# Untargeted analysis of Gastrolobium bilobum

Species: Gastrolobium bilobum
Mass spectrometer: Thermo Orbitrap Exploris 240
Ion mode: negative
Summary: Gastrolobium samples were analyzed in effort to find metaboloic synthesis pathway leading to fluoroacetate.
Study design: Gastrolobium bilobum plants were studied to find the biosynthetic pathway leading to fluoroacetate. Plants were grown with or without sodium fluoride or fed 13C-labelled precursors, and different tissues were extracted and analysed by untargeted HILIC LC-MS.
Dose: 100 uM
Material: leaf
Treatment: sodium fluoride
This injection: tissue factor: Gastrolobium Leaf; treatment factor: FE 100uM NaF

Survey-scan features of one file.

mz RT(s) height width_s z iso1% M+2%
118.0510 127 5.7e4 2 - - -
305.0491 128 4.8e5 1 - - -
331.9842 128 4.8e5 1 1 21 -
243.0346 128 4.4e5 2 - - -
185.9473 128 2.1e5 2 - - -
357.1038 128 2.0e5 1 - - -
249.9422 128 2.0e5 2 - - -
302.0718 128 1.9e5 1 - - -
341.1088 128 1.6e5 1 - - -
203.9367 128 1.4e5 2 - - -
413.1167 128 1.3e5 1 - - -
248.9217 128 1.2e5 1 - - -
327.0933 128 1.1e5 1 - - -
188.9415 128 3.7e5 2 - - -
355.0458 128 1.8e5 1 - - -
441.0712 128 1.4e5 1 - - -
57.9831 128 5.5e4 1 - - -
301.9484 128 4.4e5 1 - - -
367.0745 128 4.3e5 1 - - -
238.0429 128 3.7e5 1 - - -
186.9341 128 1.9e5 2 - - -
341.0950 128 1.7e5 1 - - -
339.0370 128 1.4e5 1 - - -
571.1201 128 1.2e5 1 - - -
142.9445 128 7.8e4 2 - - -
141.9364 128 6.2e4 2 - - -
549.1387 128 3.4e5 1 1 27 -
274.9725 128 2.5e5 1 - - -
289.0405 128 2.3e5 1 - - -
157.9314 128 1.2e5 4 - - -
189.9403 128 9.9e4 2 - - -
385.0849 128 6.8e4 1 - - -
527.1563 128 3.1e5 1 - - -
355.1106 128 1.1e5 1 - - -
425.0758 128 9.0e4 1 - - -
315.9754 128 7.5e4 1 - - -
68.9958 128 7.4e4 1 - - -
89.0356 128 4.1e5 1 - - -
176.0444 128 1.9e5 1 - - -
158.0207 128 1.5e5 1 - - -
115.0150 128 1.3e5 1 - - -
175.9418 128 1.3e5 2 - - -
291.0696 128 1.2e5 1 - - -
227.0550 128 1.0e5 3 - - -
393.0629 128 7.4e4 2 - - -
438.1113 129 3.8e5 1 - - -
307.1009 129 3.5e5 1 - - -
389.0580 129 8.5e4 1 - - -
103.0037 129 7.3e4 2 - - -
72.0091 129 7.3e4 1 - - -
88.9881 129 5.2e4 1 - - -
173.0091 129 2.1e5 2 - - -
493.0736 129 1.2e5 1 - - -
227.0598 129 1.1e5 4 - - -
111.0087 129 1.0e5 2 - - -
527.1193 129 9.9e4 1 - - -
193.0353 129 8.9e4 4 - - -
114.0196 129 7.8e4 1 - - -
129.0193 129 2.8e5 2 - - -
297.0316 129 2.0e5 1 - - -
483.1181 129 1.6e5 1 - - -
404.0276 129 1.4e5 1 - - -
323.1097 129 6.3e5 1 1 12 -
397.0701 129 1.7e5 1 - - -
301.0557 129 1.1e5 1 - - -
349.0364 129 9.2e4 2 - - -
333.0416 129 8.7e4 1 - - -
449.0734 129 7.0e4 1 - - -
353.0692 129 4.5e5 1 1 15 -
363.0246 129 2.5e5 1 - - -
439.1169 129 2.4e5 1 - - -
317.9798 129 1.8e5 1 - - -
473.1629 129 7.6e4 1 - - -
517.0596 129 7.5e4 1 - - -
507.1051 129 9.9e4 1 - - -
388.0217 129 6.8e4 1 - - -
339.9617 129 6.2e4 1 - - -
189.0403 129 6.1e4 3 - - -
216.0238 129 2.9e5 1 - - -
345.0918 129 2.1e5 1 - - -
267.0212 129 2.0e5 1 - - -
135.0299 129 1.9e5 5 - - -
189.0049 129 9.2e4 1 - - -
167.0229 129 6.2e4 1 - - -
269.9798 129 6.1e4 1 - - -
421.0567 130 8.9e4 1 - - -
416.0925 130 8.8e4 1 - - -
105.0193 130 7.6e4 2 - - -
68.9958 130 1.2e5 1 - - -
230.9711 130 9.2e4 2 - - -
218.0670 130 5.6e4 2 - - -
300.0814 130 2.3e5 1 1 22 -
128.0352 130 1.9e5 1 - - -
322.0633 130 1.5e5 1 - - -
332.0188 130 7.2e4 1 - - -
331.9842 130 5.1e5 2 - - -
338.1095 130 3.4e5 1 - - -
174.0884 130 1.7e5 1 - - -
360.0913 130 1.4e5 1 - - -
355.0459 130 9.0e4 1 - - -
344.0827 130 8.0e4 1 - - -
230.9409 130 7.9e4 4 - - -
359.0451 130 7.4e4 1 - - -
354.9615 130 5.5e4 1 - - -
315.0811 130 4.9e5 1 1 25 18
390.8704 130 4.3e5 4 1 27 -
254.0518 130 4.1e5 1 - - -
286.9740 130 3.5e5 1 1 16 -
128.0353 130 3.2e5 1 - - -
180.9812 130 2.7e5 1 - - -
337.0631 130 2.2e5 1 - - -
149.0560 130 1.3e5 1 - - -
102.0560 130 1.3e5 1 - - -
175.0612 130 9.2e4 1 - - -
385.1243 130 7.7e4 1 - - -
231.9121 130 7.3e4 1 - - -
347.0185 130 6.5e4 1 - - -
150.0594 130 6.4e4 1 - - -
369.0003 130 6.0e4 1 - - -
214.0333 130 2.7e5 1 - - -
248.9218 130 1.4e5 1 - - -
231.0234 130 1.3e5 1 - - -
326.1092 130 1.2e5 1 - - -
68.9959 130 1.2e5 1 - - -
143.9520 130 1.2e5 1 - - -
116.9286 130 1.0e5 3 - - -
454.1196 130 9.6e4 1 - - -
408.8808 130 8.4e4 2 - - -
168.0280 130 7.3e4 1 - - -
129.0386 130 6.4e4 1 - - -
299.9191 131 6.0e5 2 1 13 -
236.0152 131 2.1e5 1 - - -
431.0921 131 1.2e5 1 - - -
245.9708 131 1.1e5 1 - - -
332.9859 131 1.0e5 0 - - -
128.9596 131 8.1e4 5 - - -
126.9050 131 6.8e4 9 - - -
99.0088 131 5.7e4 5 - - -
293.0491 131 5.6e5 1 1 9 -
93.0079 131 4.9e5 4 - - -
311.1097 131 4.1e5 2 - - -
191.0672 131 1.5e5 2 - - -
343.0457 131 1.3e5 1 - - -
304.0026 131 7.4e4 1 - - -
388.8759 131 6.4e4 1 - - -
150.0490 131 6.2e4 2 - - -
120.0316 131 2.1e5 1 - - -
93.0206 131 1.5e5 1 - - -
418.1203 131 6.6e4 1 - - -
187.9356 131 5.9e4 1 - - -
191.0447 131 1.4e5 2 - - -
273.9787 131 1.1e5 3 - - -
68.9958 131 1.1e5 1 - - -
250.0181 131 8.2e4 1 - - -
132.9918 131 3.7e5 4 - - -
90.9999 131 3.6e5 1 - - -
288.9546 131 9.1e4 3 - - -
405.1013 132 2.6e5 2 1 21 -
383.0834 132 2.0e5 3 - - -
305.0645 132 1.2e5 1 - - -
335.0085 132 5.8e4 2 - - -
132.8678 132 6.4e5 4 - - -
269.0879 132 2.3e5 1 - - -
332.0835 132 1.9e5 1 - - -
461.1511 132 1.9e5 1 - - -
240.8709 132 6.8e4 5 - - -
533.1724 132 1.4e5 1 - - -
387.1146 132 3.2e5 1 1 15 -
404.1046 132 2.5e5 1 - - -
377.0857 132 1.3e5 1 - - -
455.1023 132 1.2e5 1 - - -
234.0232 132 5.2e4 2 - - -
379.0847 132 7.7e4 2 - - -
469.1174 132 1.0e5 1 - - -
68.9959 132 1.0e5 1 - - -
171.0066 132 5.2e4 1 - - -
401.1302 132 1.6e5 1 - - -
418.1202 132 1.3e5 1 - - -
547.1880 132 8.5e4 1 - - -
201.1356 132 7.6e4 1 - - -
391.1014 132 6.6e4 1 - - -
129.9758 133 9.3e4 1 - - -
168.9894 133 5.8e4 2 - - -
93.0078 133 4.8e5 1 - - -
226.9964 133 1.4e5 4 - - -
292.0054 133 7.8e4 2 - - -
202.0357 133 1.9e5 1 - - -
361.9819 133 1.5e5 1 - - -
305.0126 133 1.1e5 5 - - -
188.9417 133 1.0e5 1 - - -
218.0670 133 1.0e5 1 - - -
476.1023 133 8.5e4 2 - - -
352.0263 133 7.9e4 3 - - -
420.0139 133 5.5e4 2 - - -
162.8391 133 5.3e4 2 - - -
525.1211 133 3.5e5 1 - - -
254.0517 133 2.3e5 1 - - -
305.0490 133 2.1e5 1 - - -
233.9363 133 2.0e5 1 - - -
454.1202 133 1.9e5 1 - - -
158.0459 133 1.8e5 1 - - -
547.1030 133 1.6e5 1 - - -
362.8756 133 1.5e5 1 - - -
248.9218 133 1.2e5 1 - - -
68.9958 133 1.1e5 1 - - -
231.9165 133 8.6e4 1 - - -
356.9792 133 8.1e4 1 - - -
429.9691 133 7.8e4 2 - - -
185.9474 133 7.4e4 1 - - -
325.0524 133 6.9e4 1 - - -
339.8383 133 6.6e4 1 - - -
170.8333 133 6.6e4 1 - - -
346.0183 133 6.0e4 1 - - -
330.0444 134 5.9e5 2 1 12 -
254.0153 134 1.8e5 2 - - -
347.0345 134 1.2e5 2 - - -
186.9342 134 6.0e4 2 - - -
317.0549 134 5.8e5 1 1 8 -
243.0180 134 5.8e5 2 1 6 -
535.1880 134 1.1e5 1 - - -
398.0318 134 8.2e4 2 - - -
93.0079 134 4.6e5 7 - - -
406.1203 134 2.7e5 1 1 19 -
379.1013 134 1.8e5 1 - - -
343.1245 134 1.3e5 1 - - -
68.0016 134 1.2e5 2 - - -
457.1176 134 1.1e5 1 - - -
146.0346 134 5.8e4 1 - - -
389.1303 134 2.7e5 1 1 19 -
367.9067 134 1.0e5 3 - - -
381.0983 134 7.1e4 2 - - -
227.0571 134 5.7e5 1 - - -
129.9757 134 1.5e5 1 - - -
326.9034 134 1.3e5 3 - - -
316.9480 134 9.4e4 3 - - -
259.0435 135 5.7e5 3 1 9 -
248.9604 135 1.8e5 3 - - -
258.9159 135 1.5e5 3 - - -
327.0309 135 1.5e5 3 - - -
306.0764 135 1.2e5 1 - - -
335.0597 135 4.4e5 1 1 11 -
403.0476 135 1.3e5 1 - - -
352.0498 135 6.6e4 1 - - -
471.0343 135 5.7e4 1 - - -
366.9971 135 1.0e5 1 - - -
404.1046 135 1.6e5 1 - - -
455.1015 135 7.7e4 1 - - -
247.9600 135 5.9e4 3 - - -
190.8884 135 5.5e4 5 - - -
387.1147 135 2.6e5 1 1 12 -
180.9730 135 1.3e5 3 - - -
377.0856 135 8.9e4 1 - - -
129.9758 136 1.7e5 2 - - -
182.9777 136 9.9e4 1 - - -
469.1175 136 9.5e4 1 - - -
180.8997 136 7.3e4 3 - - -
547.1881 136 6.5e4 1 - - -
197.9632 136 2.4e5 3 - - -
418.1203 136 1.9e5 1 - - -
187.1200 136 1.9e5 1 - - -
328.9038 136 7.9e4 3 - - -
355.1248 136 7.4e4 1 - - -
170.8710 136 6.7e4 1 - - -
401.1301 136 2.2e5 1 - - -
394.8909 136 1.0e5 3 - - -
391.1014 136 7.9e4 1 - - -
68.9959 136 1.1e5 1 - - -
260.9163 136 6.6e4 3 - - -
146.9660 136 5.4e5 3 - - -
290.9523 137 5.2e4 1 - - -
221.9997 137 6.0e4 1 - - -
200.0176 137 5.6e4 1 - - -
383.1196 137 5.1e5 2 1 28 -
305.0490 137 3.6e5 2 1 15 -
251.9892 137 1.6e5 2 - - -
355.0459 137 1.3e5 2 - - -
331.9842 137 2.9e5 2 - - -
248.9219 137 2.0e5 2 - - -
249.9423 137 1.5e5 2 - - -
346.9784 137 1.1e5 4 - - -
272.9583 137 1.0e5 1 - - -
209.0303 137 7.7e4 2 - - -
371.9480 137 7.7e4 1 - - -
376.0554 137 6.3e4 3 - - -
273.9709 137 5.8e4 2 - - -
233.9299 137 4.9e5 2 - - -
390.8704 137 4.0e5 2 1 32 10
230.0071 137 2.9e5 1 - - -
147.0299 137 2.6e5 2 - - -
186.9341 137 1.2e5 1 - - -
185.9474 137 1.2e5 2 - - -
203.9368 137 1.0e5 2 - - -
324.0938 137 1.0e5 1 - - -
267.9529 137 9.0e4 2 - - -
175.9418 137 8.8e4 1 - - -
362.8754 137 4.6e5 2 1 27 8
292.9235 137 2.5e5 1 - - -
188.9415 137 2.1e5 2 1 17 -
237.8976 137 1.9e5 1 - - -
196.8945 137 1.7e5 3 - - -
196.9761 137 1.2e5 1 - - -
143.9521 137 1.0e5 2 - - -
159.9653 137 9.0e4 1 - - -
157.9314 137 8.7e4 1 - - -
260.9594 137 8.5e4 1 - - -
349.9659 137 8.1e4 1 - - -
360.8809 137 7.9e4 1 - - -
357.1037 137 7.5e4 1 - - -
233.1506 137 7.3e4 1 - - -
305.8851 137 7.0e4 3 - - -
141.9364 137 6.7e4 1 - - -
456.8468 137 5.7e4 1 - - -
314.9054 137 3.0e5 1 - - -
176.9360 137 2.9e5 1 - - -
210.9625 137 2.1e5 1 - - -
412.8824 137 1.3e5 1 - - -
336.8874 137 1.1e5 2 - - -
142.9751 137 9.1e4 2 - - -
434.8642 137 8.9e4 1 - - -
263.0174 137 7.7e4 1 - - -
189.9403 137 7.3e4 2 - - -
408.8808 137 6.9e4 2 - - -
200.9863 137 6.4e4 2 - - -
332.9862 137 6.0e4 1 - - -
216.9285 138 2.1e5 2 - - -
164.9570 138 1.9e5 4 - - -
173.0092 138 1.2e5 2 - - -
182.0129 138 1.0e5 1 - - -
207.0146 138 8.8e4 1 - - -
444.8198 138 6.7e4 1 - - -
388.8760 138 5.7e4 3 - - -
129.0193 138 1.1e5 2 - - -
198.9178 138 5.7e4 1 - - -
296.9815 138 4.2e5 6 1 9 -
218.9653 138 1.4e5 4 - - -
255.0552 138 7.7e4 2 - - -
294.8713 138 7.3e4 2 - - -
290.9522 138 6.3e4 1 - - -
316.8534 138 6.9e4 3 - - -
220.9623 138 5.8e4 4 - - -
246.9877 138 5.7e4 3 - - -
136.8631 139 3.8e5 5 - - -
264.8820 139 1.0e5 3 - - -
284.9159 139 9.3e4 3 - - -
138.8601 139 9.0e4 3 - - -
198.8948 139 5.9e4 3 - - -
159.8868 139 7.8e4 3 - - -
332.8694 139 7.6e4 2 - - -
80.9748 139 1.3e5 14 - - -
155.8742 139 5.5e4 9 - - -
333.0595 139 8.4e4 1 - - -
162.8392 139 5.7e4 1 - - -
326.9035 140 7.6e4 2 - - -
180.8997 140 7.2e4 1 - - -
146.9660 140 2.4e5 2 - - -
68.9959 140 1.2e5 4 - - -
258.9157 140 1.0e5 2 - - -
197.9632 140 7.5e4 1 - - -
276.0337 140 2.5e5 2 - - -
203.0196 140 9.3e4 2 - - -
191.0449 140 5.3e4 2 - - -
163.0613 140 1.9e5 1 - - -
293.0634 140 6.8e4 1 - - -
93.0078 141 4.5e5 1 - - -
154.0622 141 3.4e5 1 - - -
149.0455 141 2.9e5 1 - - -
182.9989 141 9.1e4 1 - - -
209.0667 141 5.8e5 1 1 8 -
241.0918 141 5.0e5 1 1 10 -
131.0826 141 4.8e5 1 - - -
259.0435 141 4.1e5 1 1 9 -
347.2160 141 3.5e5 1 1 16 -
393.2217 141 2.3e5 1 - - -
567.3334 141 2.1e5 1 - - -
219.1099 141 1.2e5 1 - - -
447.1409 141 8.9e4 1 - - -
99.0088 141 7.5e4 1 - - -
156.0779 141 6.3e4 1 - - -
233.0278 141 6.1e4 1 - - -
449.1415 141 5.6e4 1 - - -
415.2035 141 5.4e4 1 - - -
369.1979 141 1.3e5 1 - - -
174.1015 141 1.1e5 1 - - -
182.9776 141 1.0e5 3 - - -
445.1931 141 7.1e4 1 - - -
387.1145 141 6.9e4 1 - - -
319.0346 141 1.8e5 1 - - -
271.0813 141 1.3e5 2 - - -
309.0793 141 1.1e5 2 - - -
129.0194 141 1.0e5 2 - - -
219.0146 141 1.0e5 2 - - -
229.0089 141 6.1e4 4 - - -
321.0350 141 1.3e5 2 - - -
387.0222 141 8.2e4 2 - - -
273.0292 141 6.3e4 2 - - -
227.0537 141 6.1e4 4 - - -
225.0617 141 5.3e4 1 - - -
129.9758 141 1.3e5 1 - - -
275.0296 141 7.0e4 2 - - -
389.0225 141 6.3e4 1 - - -
